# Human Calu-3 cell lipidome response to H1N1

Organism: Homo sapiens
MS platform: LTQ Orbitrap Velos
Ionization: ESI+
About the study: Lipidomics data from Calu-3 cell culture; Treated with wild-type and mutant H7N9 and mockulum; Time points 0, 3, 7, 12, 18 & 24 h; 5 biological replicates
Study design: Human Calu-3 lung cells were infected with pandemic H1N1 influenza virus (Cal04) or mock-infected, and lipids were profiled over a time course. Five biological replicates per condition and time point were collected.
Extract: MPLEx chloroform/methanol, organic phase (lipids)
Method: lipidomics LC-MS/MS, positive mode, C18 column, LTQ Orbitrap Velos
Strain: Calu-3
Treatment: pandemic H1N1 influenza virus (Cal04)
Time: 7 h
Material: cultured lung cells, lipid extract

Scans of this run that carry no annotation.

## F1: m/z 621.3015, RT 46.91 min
#m/e|Abundance
159.028|3
215.078|3
241.237|7
243.171|4
271.255|28
279.109|8
295.138|3
335.080|30
337.375|2
377.082|4
379.228|3
433.168|32
509.175|63
556.984|3
558.191|3
565.283|100

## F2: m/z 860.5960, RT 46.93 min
#m/e|Abundance
184.039|18
277.924|17
479.292|13
503.270|21
518.599|37
600.708|28
610.471|14
675.578|27
708.437|14
720.056|15
769.250|15
773.636|75
799.625|17
801.614|100
817.620|25
842.691|92
843.558|54
851.674|16

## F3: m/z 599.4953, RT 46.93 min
#m/e|Abundance
91.053|7
93.069|9
95.084|21
105.069|9
107.084|6
109.100|11
119.084|15
121.100|6
123.115|7
131.084|7
133.099|12
147.115|5
203.176|19
239.234|9
269.223|7
313.269|99
367.278|8
599.494|100

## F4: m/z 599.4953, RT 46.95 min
#m/e|Abundance
143.032|3
175.225|4
241.169|5
258.151|5
269.196|5
297.042|3
307.059|3
313.235|100
313.929|5
343.364|7
442.267|4
476.436|4
489.465|3
537.691|3
539.921|3
563.588|3
581.590|4
582.285|3

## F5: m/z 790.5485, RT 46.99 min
#m/e|Abundance
184.037|83
275.093|17
345.306|13
488.444|18
572.534|22
591.464|39
605.764|63
607.437|21
635.487|17
643.375|12
649.488|50
666.262|15
667.627|14
668.639|18
729.692|28
731.692|48
732.449|12
772.684|100

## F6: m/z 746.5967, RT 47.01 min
#m/e|Abundance
184.118|61
185.087|14
344.367|16
364.328|100
375.181|16
383.240|30
464.566|16
466.239|15
488.442|23
493.455|21
558.524|19
623.670|75
645.908|12
688.537|19
691.534|12
727.790|12
728.504|40
743.454|17

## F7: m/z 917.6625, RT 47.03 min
#m/e|Abundance
287.054|67
469.314|78
470.389|100
471.379|72
608.980|14
611.366|24
612.418|12
647.408|14
765.186|13
801.373|14
830.567|21
832.657|25
833.460|12
857.594|14
861.883|15
881.568|29
899.533|97
900.723|25

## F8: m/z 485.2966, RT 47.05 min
#m/e|Abundance
239.178|4
255.015|4
281.131|4
306.223|9
323.214|5
331.337|5
335.291|7
353.319|5
411.182|4
424.102|4
426.390|7
427.172|4
429.442|4
439.223|6
466.252|9
467.349|33
468.368|27
485.291|100

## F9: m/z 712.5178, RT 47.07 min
#m/e|Abundance
184.014|35
228.087|5
241.276|5
331.094|5
378.395|7
447.338|5
468.310|39
484.520|5
506.670|5
508.151|5
512.168|11
524.362|14
598.337|5
652.599|5
654.576|5
694.509|11
710.376|7
712.527|100

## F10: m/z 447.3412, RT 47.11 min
#m/e|Abundance
85.083|8
99.119|6
141.057|48
149.042|3
289.075|100
307.110|16

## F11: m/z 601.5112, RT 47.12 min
#m/e|Abundance
91.053|9
93.069|30
95.084|55
97.100|14
105.068|8
107.084|24
109.100|37
119.084|9
121.100|26
123.115|20
133.099|9
135.115|18
137.131|9
149.130|10
161.130|7
163.146|18
239.233|9
601.510|100

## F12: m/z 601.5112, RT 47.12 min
#m/e|Abundance
131.103|8
145.050|8
161.089|9
163.039|17
175.069|13
189.109|9
201.189|8
215.168|8
239.256|22
263.215|24
265.270|14
271.240|14
289.276|25
313.383|14
319.196|24
339.246|52
345.246|100
527.539|19
